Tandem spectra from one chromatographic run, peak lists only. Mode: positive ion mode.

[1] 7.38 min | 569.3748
87.0497:272 103.0421:889 108.0911:267 115.0776:294 117.0955:927 119.0883:297 157.1256:344 165.0932:765 175.1372:768 255.1635:281 313.2008:388 361.1837:682 419.2299:616 477.2646:479 533.3574:724 535.3088:396 540.3556:999 540.8589:355

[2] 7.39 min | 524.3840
86.1007:47 95.0914:12 104.1117:174 125.0042:45 131.0754:32 155.0131:13 175.1398:12 184.0767:999 185.0799:63 258.1125:30 341.3062:88 342.3107:25 447.2951:11 455.3360:11 489.3215:46 489.8291:27 506.3601:38

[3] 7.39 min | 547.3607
87.0465:233 104.1134:277 117.0949:366 175.1384:424 184.0758:424 233.1834:202 375.2025:243 389.2488:188 433.2389:301 487.2827:999 488.2847:225 491.2872:312 505.3245:213 511.3344:606 518.3499:404 518.8417:305 523.3271:194 524.3318:199

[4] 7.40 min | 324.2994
67.0612:55 79.0596:43 81.0753:167 91.0601:42 93.0742:54 95.0903:199 97.1078:29 107.0905:30 109.1061:131 119.0904:38 121.1052:44 133.1060:54 147.1214:33 184.2094:70 186.2258:999 187.2279:46 306.2820:169 307.2675:44

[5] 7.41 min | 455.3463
115.0415:999 147.1144:197 151.0792:202 165.0936:300 205.1260:194 363.2852:225 453.2567:260

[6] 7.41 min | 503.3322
129.0750:61 131.0747:177 133.1060:60 145.1067:66 181.0826:59 403.2378:59 447.3009:89 461.2654:54 467.2519:81 467.3124:999 467.8136:728 468.3180:280 468.8165:59 500.3750:156 501.3143:98 501.3627:177

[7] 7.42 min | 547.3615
103.0434:160 104.1111:281 117.0957:257 175.1394:206 184.0765:999 317.1627:118 375.2037:243 389.2567:134 433.2490:126 487.2852:439 488.2844:151 491.2820:142 505.3202:108 511.3387:155 518.3444:311 518.8422:228 523.3320:173 545.3563:122

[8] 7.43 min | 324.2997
62.0675:37 67.0614:40 81.0768:102 91.0588:41 93.0754:41 95.0905:137 97.1079:26 109.1062:31 123.1188:33 133.1049:39 135.1225:35 147.1222:33 175.1550:29 184.2085:126 186.2261:999 187.2295:60 306.2777:117 307.2764:33

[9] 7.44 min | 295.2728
107.0908:223 119.0895:226 121.1074:314 133.1038:234 149.1026:326 223.1754:403 225.1908:999 226.1884:328 239.2018:640

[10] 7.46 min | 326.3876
79.0600:33 81.0733:63 91.0604:28 93.0745:33 95.0900:104 97.1066:25 107.0890:40 109.1053:56 119.0886:52 121.1070:51 135.1209:36 147.1196:39 184.2086:83 186.1940:36 186.2255:999 187.2278:54 268.2665:40 306.2835:40

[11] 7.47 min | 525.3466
86.1027:33 104.1119:279 117.0964:19 125.0047:74 131.0767:31 175.1358:18 184.0770:999 185.0802:67 258.1138:47 341.3063:180 342.3163:42 353.3099:39 371.2404:18 389.2181:22 447.2634:36 496.3369:60 505.3027:20 506.3610:37

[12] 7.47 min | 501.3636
131.0746:18 133.1089:18 457.2773:19 461.2665:17 467.3111:75 467.8233:38 498.3671:50 499.3760:199 501.3573:999

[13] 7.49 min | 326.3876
81.0759:81 95.0909:108 107.0901:63 109.1059:51 121.1046:45 184.2101:125 186.2251:999 187.2303:210

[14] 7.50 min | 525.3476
86.0986:38 104.1117:172 105.1142:29 117.0962:43 125.0030:31 155.0158:29 175.1356:27 184.0766:999 185.0801:47 258.1096:35 341.3095:209 342.3136:36 353.3088:32 389.2218:57 447.2578:25 496.3285:89 505.3001:30 506.3599:27

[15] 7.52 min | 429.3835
86.1011:22 109.1057:22 113.0044:16 119.0897:18 121.1060:17 135.1214:28 137.0993:68 149.0966:24 151.0786:24 163.0833:46 163.1154:16 165.0949:999 166.0983:105 173.1365:14 179.1104:22 191.1100:22 205.1254:47 215.1821:14

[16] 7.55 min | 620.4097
99.0856:318 117.0951:899 131.0744:969 132.0770:218 165.0954:401 175.1366:493 233.1800:268 321.2443:999 347.1712:238 476.0002:273 540.0053:720 558.0165:270 584.3841:870 584.8932:587 591.3864:262 591.8943:251 617.3749:233 617.4064:253

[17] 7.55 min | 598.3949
81.0338:102 99.0888:102 103.0468:137 103.0801:279 117.0955:363 123.0487:132 131.0748:475 175.1376:283 233.1766:143 279.2365:194 361.1788:112 403.3579:117 457.3320:128 462.2685:213 562.3707:999 562.8727:700 563.3710:302 569.8777:135

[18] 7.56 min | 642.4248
99.0847:165 103.0439:120 117.0942:474 131.0745:230 165.0957:999 166.1007:142 175.1357:426 199.0198:125 391.1984:152 449.2370:240 465.3742:145 469.3673:978 470.3770:203 565.3160:141 606.3942:314 613.4006:219 613.9052:252 623.3607:141

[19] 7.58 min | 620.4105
103.0442:299 108.0896:260 117.0951:999 131.0746:372 157.1075:200 165.0925:581 175.1369:735 313.2008:279 347.1722:225 389.2551:372 405.2133:249 463.2513:402 477.9925:228 540.0132:455 584.3866:406 584.8859:277 591.3911:421 591.8875:244

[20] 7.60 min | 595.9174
99.0843:204 103.0444:378 115.0794:197 117.0959:999 123.0513:188 175.1361:602 193.0689:273 233.1801:329 313.2004:292 361.1817:345 419.2259:374 420.2322:186 457.3336:197 477.2630:196 562.3687:188 569.3794:431 569.8815:284 593.3475:311

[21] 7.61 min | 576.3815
87.0485:649 99.0855:276 103.0431:284 117.0957:999 161.0832:276 175.1357:678 233.1750:372 313.1937:330 371.2425:249 375.2029:358 433.2395:962 491.2764:321 540.3599:602 540.8608:506 547.3656:602 547.8716:259 549.3213:279 573.3764:286

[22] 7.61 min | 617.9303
99.0865:255 115.0806:434 117.0957:999 157.1089:249 165.0898:245 175.1357:603 389.2606:251 405.2162:249 540.0040:522 579.3356:261 584.3840:249 584.8899:322 591.3887:353 591.8937:450 614.4075:563 614.9135:316 615.4070:290 616.3502:512

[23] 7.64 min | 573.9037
87.0492:428 99.0849:264 103.0437:533 117.0954:999 157.1247:264 161.0854:276 175.1368:808 233.1799:457 313.2047:337 317.1587:330 375.1989:352 389.2594:352 433.2389:650 491.2880:396 547.3705:970 547.8674:545 549.3226:779 570.8820:276

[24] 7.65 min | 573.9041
87.0484:189 99.0877:171 103.0435:326 115.0816:244 117.0958:999 157.1073:293 175.1369:462 219.1235:158 233.1762:210 313.2015:272 375.2036:213 389.2556:182 433.2414:338 491.2819:367 540.3540:203 547.3672:402 547.8643:306 549.3274:286

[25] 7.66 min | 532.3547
117.0960:85 131.0745:376 133.0850:99 496.3304:999 496.8295:790 497.3356:248

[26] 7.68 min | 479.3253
149.1366:139 159.1198:192 165.0949:317 175.1195:124 177.0971:177 187.0400:145 205.1277:147 315.2316:192 327.1948:192 328.1995:206 341.3113:184 395.2576:999 396.2577:330

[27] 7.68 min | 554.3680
99.0879:253 117.0956:683 131.0739:175 145.0894:310 175.1349:650 176.1438:163 281.1674:157 313.2002:220 331.1713:169 389.2166:436 447.2584:285 505.3042:344 518.3312:206 525.3558:954 525.8554:999 526.3564:294 551.3455:181

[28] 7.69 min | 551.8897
117.0606:276 117.0947:718 131.0761:385 157.1059:350 175.1356:969 233.1745:317 291.2116:243 313.1941:237 331.1792:246 331.2177:382 389.2177:643 447.2601:584 448.2643:234 505.2996:231 506.3029:264 525.3530:999 525.8583:548

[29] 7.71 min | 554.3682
87.0507:251 117.0588:444 117.0955:490 175.1363:311 233.1774:179 255.1568:190 313.2108:171 331.1718:220 347.1761:171 389.2201:348 389.2518:268 447.2574:361 448.2631:197 505.3029:187 506.2982:161 525.3538:999 525.8564:418 526.3554:306

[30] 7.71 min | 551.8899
115.0790:277 117.0582:496 117.0960:458 118.1007:209 131.0742:304 142.9460:234 175.0982:211 175.1358:460 233.1802:219 331.1739:297 371.2402:249 389.2164:405 389.2499:317 429.2877:252 447.2579:551 505.2982:785 525.3552:999 525.8617:375

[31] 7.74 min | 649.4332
99.0849:202 103.0444:134 103.0806:138 117.0953:364 131.0734:848 175.1349:225 186.1092:138 233.1738:181 279.2392:183 613.4053:999 613.9103:740 614.4062:401 614.9162:154 647.4467:264

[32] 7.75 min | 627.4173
103.0810:214 117.0956:462 131.0741:965 133.0912:157 175.1375:196 255.1671:130 389.2541:142 591.3881:999 591.8954:720 592.3939:211 624.3947:152 625.4127:182

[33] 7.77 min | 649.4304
99.0856:294 115.0804:269 117.0945:999 131.0753:540 133.0894:249 157.1103:332 175.1370:739 233.1797:371 389.2525:314 405.2108:527 521.2954:271 613.4122:362 613.9137:568 620.9131:278 621.4267:423 637.3746:384 646.4731:328 647.4549:455

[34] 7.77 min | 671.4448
103.0433:284 115.0802:155 117.0948:554 157.1089:201 157.1284:123 175.1385:335 233.1777:152 313.2027:184 333.1489:130 348.2891:999 349.2927:273 391.1977:181 447.2880:150 449.2352:360 565.3300:198 623.3718:120 642.4308:201 642.9286:203

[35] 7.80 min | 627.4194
99.0857:196 103.0433:227 108.0923:208 117.0956:999 157.1076:285 175.1387:631 176.1402:190 233.1751:317 291.2184:201 313.2011:248 361.1895:211 419.2262:409 477.2690:258 535.3138:400 591.8995:188 593.3527:293 598.4062:478 598.9023:287

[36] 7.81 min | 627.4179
87.0501:209 99.0839:238 103.0433:500 115.0811:278 117.0946:999 157.1265:191 175.1369:632 233.1772:244 313.2002:283 331.2129:185 361.1835:249 389.2497:193 419.2272:425 477.2683:421 535.3072:376 593.3513:256 598.3956:311 598.9064:217

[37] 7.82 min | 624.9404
87.0506:55 99.0840:61 103.0451:65 117.0957:266 157.1042:53 175.1355:208 233.1780:65 303.1441:67 313.1994:73 361.1889:88 389.2513:82 419.2293:80 477.2652:79 540.0106:85 593.3535:73 598.3961:96 622.0301:999 623.0344:159

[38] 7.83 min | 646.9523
87.0476:248 99.0868:305 103.0433:499 117.0949:671 157.1269:473 175.1365:858 233.1774:397 313.1995:326 371.2415:265 389.2479:258 405.2087:250 471.3827:858 521.3021:285 620.4095:245 637.3817:261 643.4279:999 643.9279:296 645.4058:250

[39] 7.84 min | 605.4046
87.0506:160 99.0844:87 103.0431:156 117.0954:400 157.1258:128 165.0948:999 166.0990:128 175.1358:169 233.1756:112 375.2010:197 389.2543:107 431.3911:99 433.2430:182 447.2881:74 491.2877:151 549.3295:145 576.3934:157 576.8891:180

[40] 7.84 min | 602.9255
99.0851:219 103.0431:479 117.0955:687 157.1254:414 165.0952:999 175.1360:719 233.1787:427 255.1582:211 313.2014:330 317.1636:223 375.2031:212 389.2534:328 433.2424:409 491.2802:472 549.3223:471 576.3862:774 576.8849:265 599.3945:227

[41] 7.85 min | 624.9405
99.0862:53 103.0442:105 117.0953:172 131.0764:48 147.0718:46 157.1278:46 175.1366:121 313.2030:73 361.1853:71 447.2935:46 477.2697:67 477.9857:54 540.0013:81 593.3571:55 598.4014:80 621.4196:145 622.0286:999 623.0344:151

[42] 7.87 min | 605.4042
103.0429:197 117.0963:654 157.1091:204 161.0850:280 165.0941:999 166.0996:174 175.1363:410 233.1802:207 331.2083:171 375.1999:484 389.2518:176 433.2418:178 491.2850:261 549.3235:416 576.3882:359 576.8923:326 602.3786:176 603.4103:193

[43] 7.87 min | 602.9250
99.0849:185 103.0436:399 108.0909:265 115.0809:190 117.0961:999 157.1259:320 161.0888:180 165.0935:372 175.1385:607 186.1266:235 317.1608:172 375.2012:203 433.2435:202 491.2869:308 549.3219:278 599.4079:438 599.8973:174 601.3892:172

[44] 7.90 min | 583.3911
99.0846:270 117.0596:345 117.0944:806 131.0764:210 157.1256:214 175.1362:563 176.1407:199 233.1753:324 313.1990:432 331.1717:285 331.2089:312 389.2141:370 447.2557:440 505.2994:376 554.3726:999 554.8720:750 555.3715:326 563.3459:538

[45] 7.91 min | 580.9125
99.0869:232 117.0570:380 117.0939:648 157.1074:315 157.1256:279 175.1363:632 233.1758:329 313.2033:539 389.2188:365 447.2569:472 447.2926:363 505.3006:486 554.3681:999 554.8708:563 555.3766:230 563.3453:293 564.3480:240 577.8987:303

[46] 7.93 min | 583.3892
81.0370:158 117.0605:156 117.0951:595 157.1248:180 175.0979:220 175.1379:384 233.1780:191 313.2018:323 331.1776:185 331.2079:305 389.2240:466 447.2592:530 447.2958:314 448.2588:219 505.2981:466 554.3742:999 554.8755:703 563.3433:394

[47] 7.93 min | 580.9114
117.0580:398 117.0965:772 145.0896:167 157.1064:176 157.1260:273 175.1357:310 233.1748:233 255.1625:193 331.1740:306 331.2163:202 389.2191:360 389.2500:216 447.2578:443 505.3009:212 554.3740:999 554.8805:354 563.3347:343 579.3472:195

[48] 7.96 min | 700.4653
99.0850:325 108.0883:409 115.0777:275 117.0966:774 131.0708:256 157.1075:359 157.1259:298 175.1386:999 176.1385:260 186.1252:340 215.1466:231 233.1755:598 314.2058:231 333.1517:344 389.2505:340 449.2383:281 565.3203:426 671.9405:294

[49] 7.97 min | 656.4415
87.0498:308 99.0846:314 103.0432:264 115.0796:297 117.0949:999 131.0752:908 157.1270:435 175.1355:658 186.1302:608 429.2787:267 593.3464:303 620.4213:922 620.9131:555 621.4266:300 653.4315:223

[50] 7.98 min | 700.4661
99.0846:266 115.0810:314 117.0951:999 157.1099:305 175.1365:844 186.1279:230 233.1792:318 331.2124:272 333.1524:306 389.2553:289 391.1966:273 447.2953:288 449.2359:185 507.2864:276 565.3231:187 671.4557:181 671.9481:247 681.4059:364

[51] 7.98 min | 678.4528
87.0495:159 103.0451:227 108.0880:193 117.0954:999 131.0739:212 157.1097:265 157.1250:310 175.1371:506 186.1297:217 233.1749:159 313.2043:182 371.2458:167 389.2529:187 405.2140:252 463.2516:157 521.2910:250 637.3829:272 638.3725:164

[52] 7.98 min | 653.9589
99.0862:360 103.0447:393 108.0919:215 115.0791:341 117.0957:919 147.0690:215 157.1092:365 175.1361:999 233.1762:449 313.2021:323 361.1834:254 389.2559:404 419.2310:341 477.2658:230 535.3131:254 593.3445:256 650.7498:201 651.4033:426

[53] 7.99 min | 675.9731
87.0484:176 103.0452:293 108.0899:286 115.0813:282 117.0959:999 133.0900:153 157.1090:246 157.1258:412 175.1361:586 233.1788:248 331.2112:223 347.1716:164 389.2534:207 405.2113:246 447.2908:179 579.3358:207 637.3709:258 672.4509:250

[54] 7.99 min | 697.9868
103.0429:280 115.0788:249 117.0951:620 133.0884:223 147.0711:233 157.1119:240 157.1271:383 175.1356:819 233.1780:510 313.2048:262 389.2483:195 449.2381:246 623.3671:253 681.4111:270 693.9653:390 694.4662:999 694.9709:525 695.4802:290

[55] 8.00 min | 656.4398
87.0505:307 99.0865:273 103.0444:517 115.0799:307 117.0953:999 175.1368:447 186.1267:335 233.1770:321 303.1435:241 313.1969:477 361.1908:361 389.2530:279 419.2274:367 477.2686:286 535.3094:292 593.3544:424 627.4226:333 651.3896:400

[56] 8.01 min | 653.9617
87.0488:214 115.0799:260 117.0945:787 157.1071:258 157.1262:263 175.1373:999 233.1778:555 313.2006:302 361.1896:241 389.2524:292 419.2272:269 477.2582:204 535.3113:367 593.3542:271 627.4258:225 627.9206:205 650.4402:327 651.3912:352

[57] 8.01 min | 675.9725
87.0498:263 99.0855:455 103.0438:366 115.0777:219 117.0952:999 175.1378:978 186.1284:273 233.1763:270 347.1667:266 405.2122:206 447.2980:289 463.2500:269 505.3324:228 521.2941:294 637.3775:284 649.4353:334 672.4521:525 672.9540:349

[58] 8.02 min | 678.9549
103.0434:376 117.0951:999 157.1098:312 157.1271:375 175.1362:650 233.1777:401 313.2022:233 331.2158:264 347.1694:363 389.2531:401 405.2096:332 447.2969:242 463.2521:469 521.2945:328 579.3409:316 637.3871:360 649.4353:479 677.4119:384

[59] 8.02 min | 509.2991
142.0314:999 369.3565:491

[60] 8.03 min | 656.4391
103.0440:381 117.0956:999 147.0688:283 157.1095:298 175.1360:989 205.1133:296 255.1566:282 313.1989:428 361.1864:514 389.2552:341 419.2285:571 447.2922:313 477.2632:429 535.3112:337 593.3488:343 627.4218:371 627.9227:294 651.3909:572

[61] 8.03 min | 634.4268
87.0487:283 99.0863:379 103.0441:475 115.0795:364 117.0962:999 157.1267:331 175.1373:769 186.1275:260 233.1794:485 375.1980:438 389.2539:467 433.2452:500 434.2488:256 491.2823:457 549.3260:370 605.4089:508 605.9004:247 631.4480:242

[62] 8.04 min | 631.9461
99.0865:193 103.0454:351 108.0905:262 115.0811:190 117.0956:999 157.1261:203 161.0850:178 175.1366:702 186.1285:290 233.1791:240 331.2124:186 389.2535:202 433.2439:410 491.2838:263 549.3224:297 605.4055:225 605.9077:253 607.3624:215

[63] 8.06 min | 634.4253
99.0856:390 103.0442:547 117.0949:999 157.1083:304 175.1365:752 186.1272:259 233.1760:400 313.2021:430 331.2077:286 375.2007:482 389.2528:330 433.2450:412 447.2934:331 491.2886:486 505.3368:238 549.3210:565 605.4102:689 607.3696:315

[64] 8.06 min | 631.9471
103.0429:503 117.0954:999 157.1095:454 157.1244:376 175.1371:712 186.1278:331 233.1790:453 317.1635:250 331.2147:255 375.1970:363 389.2542:322 433.2416:543 447.2947:306 491.2889:405 549.3339:340 605.4096:708 605.9083:312 607.3646:519

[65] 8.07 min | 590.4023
99.0858:107 117.0956:269 131.0763:175 151.0760:108 175.1358:199 331.2129:155 345.1885:141 389.2523:164 411.3752:102 447.3033:107 505.3317:109 532.6866:145 554.3728:999 554.8738:951 555.3746:348 569.3126:99 587.3759:112 587.4169:106

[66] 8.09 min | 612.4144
108.0881:319 117.0612:474 117.0965:956 131.0759:288 157.1073:528 175.1355:801 233.1756:505 279.2384:356 313.1990:313 331.1776:231 389.2192:494 447.2602:389 487.3300:347 505.2996:367 563.3472:615 583.3959:999 583.8862:446 584.3907:291

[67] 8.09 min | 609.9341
115.0775:331 117.0594:430 117.0952:894 157.1261:660 175.1362:999 233.1760:446 279.2371:269 313.2035:243 331.2122:327 389.2178:520 447.2627:467 505.2889:320 548.0316:250 563.3431:483 583.3984:710 583.9016:558 606.4227:287 607.0635:320

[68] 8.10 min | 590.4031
81.0757:214 87.0488:227 99.0869:262 108.0894:214 117.0961:429 131.0745:536 157.1275:234 175.1370:266 279.2354:193 313.1974:244 343.1661:236 411.3659:272 447.2995:231 554.3737:999 554.8765:887 555.3832:465 555.8746:206 587.4067:345

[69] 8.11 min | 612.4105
99.0850:257 117.0579:323 117.0957:999 157.1080:211 175.1376:478 233.1782:331 313.2024:322 331.1703:219 371.2415:205 389.2166:455 389.2531:337 390.2214:205 447.2599:303 505.2969:349 563.3400:446 583.3940:650 583.8967:450 584.3959:322

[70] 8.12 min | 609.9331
99.0862:182 117.0596:477 117.0952:999 157.1079:270 175.1013:175 175.1369:543 184.0780:179 233.1788:358 331.2079:206 389.2178:355 389.2531:185 447.2566:323 447.2942:255 505.2971:223 563.3458:261 564.3423:262 583.3978:580 583.8997:568

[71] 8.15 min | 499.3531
184.0786:99 481.3289:272 496.3271:93 497.2955:308 497.3570:999

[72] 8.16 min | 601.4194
115.0809:35 117.0592:55 117.0956:72 133.0896:37 175.1349:54 313.1996:29 319.1989:152 325.2142:999 326.2161:66 337.2071:607 338.2120:122 355.2183:85 389.2144:42 447.2581:43 505.2994:43 563.3392:39 598.3813:35 599.4338:61

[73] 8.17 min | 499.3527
117.0943:101 337.2185:111 481.3314:123 496.3191:153 497.2777:340 497.3269:467 497.3592:999

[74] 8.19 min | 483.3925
165.0960:20 194.1302:17 321.2789:42 331.2628:34 395.2945:29 399.3228:38 451.3582:56 453.3661:23 465.3753:28 466.3802:14 480.3224:38 481.2024:18 481.2582:169 481.3686:999

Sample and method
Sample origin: Mus musculus
Mass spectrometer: impact
Latitude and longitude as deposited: 32.84 N, 117.26 W
Extract: 50% methanol
Treatment: Trypanosoma cruzi infection (CL+Luc)
Material: feces
Health: Chagas disease (infected)
Time: day 24 post-infection
Infection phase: post
Method: LC-MS C18 positive ESI, maXis Impact
